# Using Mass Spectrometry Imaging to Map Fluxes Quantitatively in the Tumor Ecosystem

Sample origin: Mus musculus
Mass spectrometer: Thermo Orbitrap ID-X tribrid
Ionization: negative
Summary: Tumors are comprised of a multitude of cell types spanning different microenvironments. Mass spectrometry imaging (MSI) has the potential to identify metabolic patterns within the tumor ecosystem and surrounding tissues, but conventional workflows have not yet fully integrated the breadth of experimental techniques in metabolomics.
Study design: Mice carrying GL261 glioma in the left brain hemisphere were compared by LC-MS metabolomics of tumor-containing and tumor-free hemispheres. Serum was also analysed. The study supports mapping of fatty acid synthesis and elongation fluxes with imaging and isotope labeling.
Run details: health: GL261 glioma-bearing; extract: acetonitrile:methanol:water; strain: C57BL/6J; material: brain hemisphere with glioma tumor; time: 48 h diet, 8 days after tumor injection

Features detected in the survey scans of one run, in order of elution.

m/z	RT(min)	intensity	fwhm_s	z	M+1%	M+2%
88.040	14.37	7.5e3	28	-	-	-
91.040	14.37	5.5e3	110	-	-	-
94.990	14.37	5.4e3	24	-	-	-
74.991	14.37	2.5e3	72	-	-	-
122.025	14.37	1.8e3	24	-	-	-
123.902	14.40	8.3e3	26	-	-	-
75.962	14.40	4.3e3	14	-	-	-
77.970	14.40	1.8e3	22	-	-	-
113.036	14.40	1.7e3	32	-	-	-
86.975	14.44	1.4e4	109	-	-	-
133.014	14.44	7.0e3	12	-	-	-
157.123	14.44	5.4e3	12	-	-	-
138.935	14.44	3.9e3	78	-	-	-
96.970	14.44	3.3e3	36	-	-	-
102.056	14.44	2.7e3	16	-	-	-
111.009	14.44	2.2e3	62	-	-	-
109.041	14.44	2.0e3	18	-	-	-
91.030	14.44	1.7e3	44	-	-	-
127.015	14.44	1.6e3	24	-	-	-
106.041	14.44	1.4e3	46	-	-	-
484.843	14.47	1.4e3	38	-	-	-
245.879	14.50	2.8e3	14	-	-	-
216.922	14.50	2.7e3	18	-	-	-
129.056	14.50	2.2e3	119	-	-	-
83.025	14.53	6.2e3	12	-	-	-
350.914	14.53	4.0e3	18	-	-	-
102.020	14.53	1.5e3	16	-	-	-
87.009	14.57	6.0e3	10	-	-	-
148.040	14.57	3.4e3	60	-	-	-
90.028	14.57	3.0e3	30	-	-	-
118.009	14.57	2.6e3	34	-	-	-
116.035	14.57	2.5e3	44	-	-	-
115.040	14.57	1.9e3	14	-	-	-
94.993	14.60	2.6e4	20	-	-	-
126.905	14.60	1.0e4	72	-	-	-
96.977	14.60	5.2e3	24	-	-	-
85.030	14.60	4.6e3	26	-	-	-
75.962	14.60	3.8e3	28	-	-	-
142.051	14.60	1.9e3	58	-	-	-
171.103	14.60	1.7e3	28	-	-	-
113.036	14.60	1.7e3	44	-	-	-
91.021	14.63	2.3e4	8	-	-	-
98.025	14.63	7.5e3	14	-	-	-
93.019	14.63	6.7e3	26	-	-	-
75.009	14.63	3.2e3	54	-	-	-
97.041	14.63	2.5e3	14	-	-	-
111.020	14.63	1.7e3	12	-	-	-
115.040	14.67	2.3e3	8	-	-	-
200.953	14.67	2.1e3	58	-	-	-
94.001	14.67	1.9e3	22	-	-	-
116.072	14.67	1.8e3	18	-	-	-
157.087	14.67	1.8e3	24	-	-	-
157.123	14.70	6.0e3	16	1	16	-
102.056	14.70	3.1e3	64	-	-	-
120.972	14.70	2.7e3	99	-	-	-
179.056	14.73	2.3e3	14	-	-	-
171.139	14.73	1.8e3	30	-	-	-
114.936	14.73	1.6e3	10	-	-	-
176.961	14.77	6.6e3	10	-	-	-
134.047	14.77	5.6e3	28	-	-	-
350.914	14.77	5.2e3	10	-	-	-
95.980	14.80	7.7e3	18	-	-	-
96.977	14.80	5.0e3	36	-	-	-
135.045	14.80	3.1e3	14	-	-	-
93.009	14.80	2.7e3	32	-	-	-
96.009	14.80	1.7e3	14	-	-	-
194.906	14.83	2.3e4	14	-	-	-
274.882	14.83	1.2e4	84	-	-	-
87.009	14.83	6.2e3	26	-	-	-
92.025	14.83	4.9e3	68	-	-	-
117.929	14.83	3.9e3	8	-	-	-
116.927	14.83	3.8e3	18	-	-	-
195.906	14.83	3.4e3	8	-	-	-
124.040	14.83	3.0e3	44	-	-	-
75.009	14.83	3.0e3	26	-	-	-
115.040	14.83	2.1e3	8	-	-	-
118.009	14.83	2.1e3	14	-	-	-
86.025	14.83	1.5e3	10	-	-	-
105.936	14.87	7.5e3	18	-	-	-
91.040	14.87	5.2e3	20	-	-	-
99.020	14.87	4.4e3	80	-	-	-
116.959	14.87	2.5e3	10	-	-	-
109.041	14.87	2.2e3	22	-	-	-
74.025	14.87	2.2e3	8	-	-	-
97.041	14.87	2.1e3	16	-	-	-
174.953	14.90	1.6e4	30	-	-	-
87.003	14.90	2.3e3	36	-	-	-
94.030	14.90	1.7e3	42	-	-	-
125.024	14.90	1.6e3	10	-	-	-
133.014	14.93	7.1e3	28	-	-	-
157.123	14.93	5.4e3	26	-	-	-
138.935	14.93	3.9e3	71	-	-	-
154.947	14.93	2.3e3	30	-	-	-
94.993	14.97	2.6e4	34	-	-	-
191.020	14.97	1.7e4	50	-	-	-
90.971	14.97	8.1e3	40	-	-	-
83.025	14.97	6.5e3	20	-	-	-
107.934	14.97	3.9e3	42	-	-	-
121.041	14.97	3.6e3	62	-	-	-
350.913	14.97	3.5e3	12	-	-	-
118.009	14.97	2.1e3	10	-	-	-
351.924	14.97	2.0e3	107	-	-	-
111.020	14.97	1.9e3	20	-	-	-
110.025	14.97	1.8e3	18	-	-	-
95.980	15.00	8.0e3	46	-	-	-
93.019	15.00	6.5e3	28	-	-	-
99.020	15.00	4.5e3	10	-	-	-
178.051	15.00	3.9e3	24	-	-	-
94.001	15.00	2.2e3	20	-	-	-
127.015	15.00	2.1e3	32	-	-	-
142.051	15.00	2.0e3	10	-	-	-
516.825	15.00	1.6e3	24	-	-	-
114.020	15.00	1.4e3	30	-	-	-
111.009	15.03	1.6e3	22	-	-	-
88.988	15.07	2.7e3	40	-	-	-
96.960	15.10	3.6e3	58	-	-	-
133.014	15.13	7.2e3	18	-	-	-
83.025	15.13	6.2e3	14	-	-	-
144.975	15.13	5.9e3	12	-	-	-
176.961	15.13	5.6e3	10	-	-	-
216.922	15.13	2.5e3	18	-	-	-
234.918	15.13	2.4e3	120	-	-	-
93.009	15.13	2.3e3	46	-	-	-
200.953	15.13	2.1e3	36	-	-	-
112.052	15.16	1.3e4	58	-	-	-
87.009	15.16	6.6e3	32	-	-	-
96.970	15.16	3.1e3	60	-	-	-
91.030	15.16	1.6e3	26	-	-	-
117.929	15.20	3.4e3	8	-	-	-
124.040	15.20	3.1e3	12	-	-	-
116.927	15.20	2.5e3	14	-	-	-
143.108	15.20	1.4e3	34	-	-	-
526.885	15.23	1.2e4	117	-	-	-
550.830	15.23	2.7e3	42	-	-	-
118.009	15.23	2.4e3	12	-	-	-
117.019	15.23	2.0e3	22	-	-	-
272.924	15.23	1.5e3	30	-	-	-
483.849	15.23	1.5e3	38	-	-	-
76.969	15.26	4.6e3	12	-	-	-
85.030	15.26	4.5e3	22	-	-	-
90.028	15.26	3.3e3	42	-	-	-
548.867	15.30	1.4e4	124	1	5	-
374.879	15.30	1.2e4	122	-	-	-
115.040	15.30	2.5e3	56	-	-	-
97.041	15.30	2.3e3	22	-	-	-
111.020	15.30	2.2e3	48	-	-	-
109.041	15.30	2.0e3	20	-	-	-
114.936	15.30	1.8e3	24	-	-	-
86.025	15.30	1.7e3	26	-	-	-
98.025	15.33	6.2e3	14	-	-	-
173.495	15.33	5.2e3	44	-	-	-
121.029	15.33	3.5e3	50	-	-	-
88.988	15.33	2.6e3	22	-	-	-
179.056	15.33	2.1e3	36	-	-	-
461.867	15.33	1.8e3	30	-	-	-
166.054	15.36	7.7e3	32	-	-	-
176.961	15.36	6.1e3	12	-	-	-
94.993	15.40	2.8e4	14	-	-	-
93.019	15.40	5.2e3	10	-	-	-
118.009	15.43	2.6e3	16	-	-	-
142.051	15.43	2.3e3	38	-	-	-
94.030	15.46	1.8e3	18	-	-	-
87.045	15.50	2.3e3	52	-	-	-
100.040	15.50	2.3e3	56	-	-	-
388.868	15.50	2.2e3	65	-	-	-
86.025	15.50	2.0e3	24	-	-	-
75.009	15.53	3.5e3	36	-	-	-
85.029	15.56	4.7e3	12	-	-	-
75.962	15.56	4.2e3	42	-	-	-
88.040	15.59	7.6e3	60	-	-	-
178.051	15.59	4.2e3	42	-	-	-
74.025	15.59	3.5e3	48	-	-	-
166.957	15.59	3.3e3	38	-	-	-
94.001	15.59	2.7e3	18	-	-	-
87.003	15.59	2.3e3	36	-	-	-
129.056	15.59	2.0e3	20	-	-	-
560.839	15.59	2.0e3	63	-	-	-
179.056	15.59	1.9e3	16	-	-	-
110.025	15.59	1.8e3	38	-	-	-
148.040	15.63	3.4e3	26	-	-	-
144.975	15.73	6.5e3	36	-	-	-
549.851	15.73	2.6e3	12	-	-	-
90.971	15.76	7.2e3	48	-	-	-
91.040	15.76	6.1e3	48	-	-	-
157.949	15.76	4.1e3	87	-	-	-
120.972	15.76	2.6e3	18	-	-	-
408.889	15.76	1.9e3	99	-	-	-
134.047	15.79	6.4e3	52	-	-	-
572.811	15.86	3.8e3	101	-	-	-
166.054	15.89	8.1e3	26	-	-	-
294.890	15.89	5.9e3	109	-	-	-
154.947	15.89	4.7e3	16	-	-	-
